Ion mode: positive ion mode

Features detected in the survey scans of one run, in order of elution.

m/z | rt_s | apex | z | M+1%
228.199 | 503 | 2.3e1 | - | -
241.882 | 503 | 1.6e1 | - | -
111.519 | 504 | 1.2e1 | - | -
497.302 | 504 | 3.0e0 | - | -
100.510 | 504 | 2.1e1 | - | -
113.015 | 504 | 8.1e0 | - | -
126.956 | 505 | 6.1e0 | - | -
139.990 | 506 | 2.1e1 | - | -
131.970 | 506 | 7.1e0 | - | -
137.982 | 506 | 5.1e0 | - | -
200.979 | 506 | 3.0e0 | - | -
114.075 | 506 | 3.0e0 | - | -
391.301 | 506 | 3.0e0 | - | -
144.985 | 507 | 6.1e0 | - | -
112.956 | 507 | 1.4e1 | - | -
102.130 | 508 | 6.6e0 | - | -
153.993 | 508 | 6.1e0 | - | -
101.008 | 510 | 6.1e0 | - | -
140.990 | 511 | 1.6e1 | - | -
130.009 | 511 | 9.1e0 | - | -
282.913 | 511 | 5.7e0 | - | -
176.972 | 512 | 8.6e0 | - | -
115.965 | 513 | 2.4e1 | - | -
158.004 | 513 | 2.1e1 | - | -
156.967 | 513 | 1.7e1 | - | -
208.947 | 513 | 4.1e0 | - | -
111.520 | 514 | 1.8e1 | - | -
125.967 | 514 | 5.1e0 | - | -
109.022 | 514 | 4.1e0 | - | -
127.975 | 514 | 4.1e0 | - | -
111.987 | 514 | 2.8e1 | - | -
169.979 | 514 | 1.5e1 | - | -
153.984 | 514 | 9.1e0 | - | -
114.082 | 515 | 5.1e0 | - | -
112.957 | 515 | 1.7e1 | - | -
165.983 | 515 | 5.1e0 | - | -
113.017 | 516 | 1.1e1 | - | -
131.965 | 516 | 6.1e0 | - | -
335.254 | 516 | 3.0e0 | - | -
102.093 | 516 | 5.1e0 | - | -
